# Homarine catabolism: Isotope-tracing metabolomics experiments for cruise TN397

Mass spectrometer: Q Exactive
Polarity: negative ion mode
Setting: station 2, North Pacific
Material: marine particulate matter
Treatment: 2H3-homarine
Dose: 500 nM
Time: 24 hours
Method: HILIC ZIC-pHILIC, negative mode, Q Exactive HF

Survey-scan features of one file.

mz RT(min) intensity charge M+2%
180.0773 19.06 4.6e4 - -
200.0574 19.06 4.6e4 - -
158.0546 19.06 3.9e4 - -
135.9442 19.08 2.1e5 - -
155.0355 19.08 5.0e4 - -
214.9335 19.08 4.9e4 - -
113.0233 19.08 4.2e4 - -
80.0107 19.08 4.0e4 - -
85.0031 19.10 6.0e4 - -
135.0190 19.10 5.5e4 - -
96.0444 19.10 4.3e4 - -
84.0443 19.11 4.7e4 - -
192.9720 19.13 7.0e4 - -
107.0368 19.13 6.7e4 - -
122.0713 19.13 4.7e4 - -
61.0079 19.14 5.4e4 - -
205.1594 19.17 5.9e4 - -
112.0505 19.17 4.6e4 - -
149.0348 19.17 4.4e4 - -
61.0047 19.19 6.0e4 - -
83.9930 19.19 4.0e4 - -
117.0188 19.20 7.4e4 - -
143.1069 19.24 1.7e5 - -
225.0891 19.25 6.1e4 - -
144.9746 19.25 4.5e4 - -
256.9467 19.25 4.4e4 - -
180.9574 19.27 4.1e4 - -
126.0187 19.27 3.8e4 - -
156.0560 19.28 6.1e4 - -
92.9588 19.28 5.0e4 - -
93.0192 19.28 4.4e4 - -
149.9618 19.30 5.3e4 - -
127.0139 19.30 4.2e4 - -
173.0825 19.31 1.2e5 - -
94.9631 19.31 7.1e4 - -
158.0715 19.31 5.7e4 - -
85.0396 19.31 5.5e4 - -
105.0447 19.33 4.7e5 - -
131.0354 19.33 4.3e5 - -
125.0346 19.33 2.2e5 - -
61.0430 19.33 4.6e4 - -
208.9496 19.33 3.8e4 - -
101.0345 19.34 9.5e4 - -
118.9410 19.36 6.3e4 - -
61.0016 19.38 2.2e5 - -
114.0186 19.38 1.7e5 - -
141.0660 19.38 4.9e4 - -
199.1700 19.38 4.6e4 - -
93.0194 19.38 4.5e4 - -
61.0270 19.39 8.9e4 - -
149.0541 19.39 5.7e4 - -
176.0822 19.39 5.5e4 - -
81.0446 19.41 5.0e5 1 -
86.0236 19.41 4.9e5 - -
171.0669 19.41 2.6e5 - -
137.0347 19.41 1.9e5 - -
133.9842 19.41 1.1e5 - -
61.0360 19.41 1.1e5 - -
122.0713 19.41 4.9e4 - -
191.0932 19.42 5.4e4 - -
155.0453 19.42 4.9e4 - -
114.0550 19.42 4.5e4 - -
153.0297 19.42 4.4e4 - -
115.0058 19.42 4.0e4 - -
99.0440 19.42 3.9e4 - -
98.9548 19.44 1.9e5 - -
134.8937 19.44 7.1e4 - -
228.0888 19.44 6.6e4 - -
196.0624 19.44 4.7e4 - -
88.9869 19.44 4.5e4 - -
199.0620 19.44 4.4e4 - -
68.0242 19.45 5.5e4 - -
139.0615 19.45 4.4e4 - -
61.0271 19.47 1.1e5 - -
144.9746 19.47 3.8e4 - -
169.0513 19.48 4.8e4 - -
147.0555 19.48 4.5e4 - -
162.0301 19.48 4.3e4 - -
188.9538 19.50 5.4e4 - -
207.9531 19.50 4.9e4 - -
148.0620 19.50 4.9e4 - -
127.0139 19.50 4.2e4 - -
92.0130 19.50 3.8e4 - -
61.0430 19.51 5.2e4 - -
256.9465 19.53 4.8e4 - -
134.0350 19.55 4.7e5 - -
161.0825 19.55 8.8e4 - -
210.0782 19.55 6.7e4 - -
148.9610 19.56 3.1e5 - -
61.0026 19.58 1.9e5 - -
199.0619 19.58 4.0e4 - -
200.0574 19.59 6.5e4 - -
109.9409 19.59 6.4e4 - -
182.0565 19.59 4.7e4 - -
207.0883 19.59 4.0e4 - -
107.0240 19.61 3.7e5 - -
80.0242 19.61 4.8e4 - -
164.9387 19.61 4.6e4 - -
218.0681 19.61 3.8e4 - -
117.0194 19.64 1.1e5 - -
123.0383 19.64 5.1e4 - -
61.0086 19.65 4.7e4 - -
135.9442 19.67 3.3e5 - -
214.0806 19.70 1.0e5 - -
93.0002 19.70 6.1e4 - -
203.0569 19.73 3.9e4 - -
143.1069 19.76 1.6e5 - -
168.0408 19.76 5.3e4 - -
112.0505 19.76 4.0e4 - -
149.0541 19.78 5.5e4 - -
118.0036 19.78 4.4e4 - -
144.9746 19.78 4.1e4 - -
113.0233 19.78 4.0e4 - -
84.0443 19.79 5.1e4 - -
196.0625 19.79 5.0e4 - -
168.0771 19.79 4.3e4 - -
102.9876 19.79 3.9e4 - -
137.9397 19.81 1.3e5 - -
125.0710 19.81 6.0e4 - -
169.0514 19.81 5.8e4 - -
164.9387 19.82 4.4e4 - -
230.1047 19.82 3.8e4 - -
117.0197 19.86 9.9e4 - -
256.9465 19.86 4.8e4 - -
92.0130 19.86 3.9e4 - -
131.0816 19.89 6.9e4 - -
155.0354 19.89 5.0e4 - -
114.0549 19.89 4.2e4 - -
173.1037 19.90 3.0e5 - -
200.0573 19.90 4.7e4 - -
99.0553 19.90 4.0e4 - -
139.0504 19.92 1.1e5 - -
149.0541 19.92 4.4e4 - -
134.0350 19.93 4.7e5 1 -
107.0368 19.93 6.6e4 - -
140.0456 19.95 1.4e5 - -
96.0080 19.95 1.4e5 - -
176.0823 20.00 5.5e4 - -
122.0714 20.00 4.8e4 - -
117.0910 20.01 5.9e4 - -
283.2645 20.01 5.1e4 - -
199.1699 20.01 4.0e4 - -
200.0938 20.03 5.8e4 - -
146.0463 20.03 5.7e4 - -
137.0540 20.03 5.4e4 - -
99.0553 20.03 4.6e4 - -
119.0353 20.04 5.6e4 - -
207.0884 20.04 5.5e4 - -
121.0591 20.04 5.2e4 - -
149.0348 20.04 5.0e4 - -
96.0317 20.04 4.9e4 - -
218.0679 20.04 4.8e4 - -
66.0166 20.04 4.5e4 - -
178.0728 20.04 4.3e4 - -
148.0620 20.04 4.1e4 - -
199.0620 20.04 4.1e4 - -
167.0568 20.04 3.9e4 - -
256.9466 20.09 4.8e4 - -
120.0192 20.11 1.3e5 - -
155.0355 20.11 5.6e4 - -
168.0408 20.11 4.6e4 - -
164.9387 20.11 4.5e4 - -
102.9875 20.11 3.9e4 - -
115.0026 20.11 3.8e4 - -
168.0771 20.12 4.6e4 - -
139.0616 20.12 4.4e4 - -
111.0440 20.12 4.4e4 - -
121.0509 20.14 4.8e5 - -
130.0401 20.14 4.7e5 - -
93.0083 20.14 4.7e5 - -
172.0622 20.14 1.8e5 - -
152.0457 20.14 1.7e5 - -
144.0558 20.14 1.6e5 - -
117.0198 20.14 1.4e5 - -
138.0300 20.14 1.3e5 - -
184.0623 20.14 8.6e4 - -
61.0270 20.14 8.3e4 - -
107.0368 20.14 8.0e4 - -
177.0411 20.14 6.4e4 - -
228.0888 20.14 6.1e4 - -
141.0660 20.14 5.0e4 - -
164.0652 20.14 4.1e4 - -
230.1047 20.14 3.9e4 - -
118.9410 20.14 3.8e4 - -
83.9930 20.15 5.5e4 - -
237.1243 20.15 4.3e4 - -
144.9746 20.17 4.1e4 - -
205.1595 20.19 4.1e4 - -
93.0195 20.20 5.2e4 - -
115.0058 20.20 4.5e4 - -
61.0041 20.25 5.8e4 - -
182.0566 20.26 4.2e4 - -
61.1154 20.28 2.1e5 - -
61.0271 20.28 8.6e4 - -
84.0444 20.28 5.2e4 - -
83.9930 20.28 4.0e4 - -
214.9335 20.28 3.9e4 - -
169.0513 20.29 4.1e4 - -
88.9869 20.29 3.8e4 - -
208.9497 20.31 5.2e4 - -
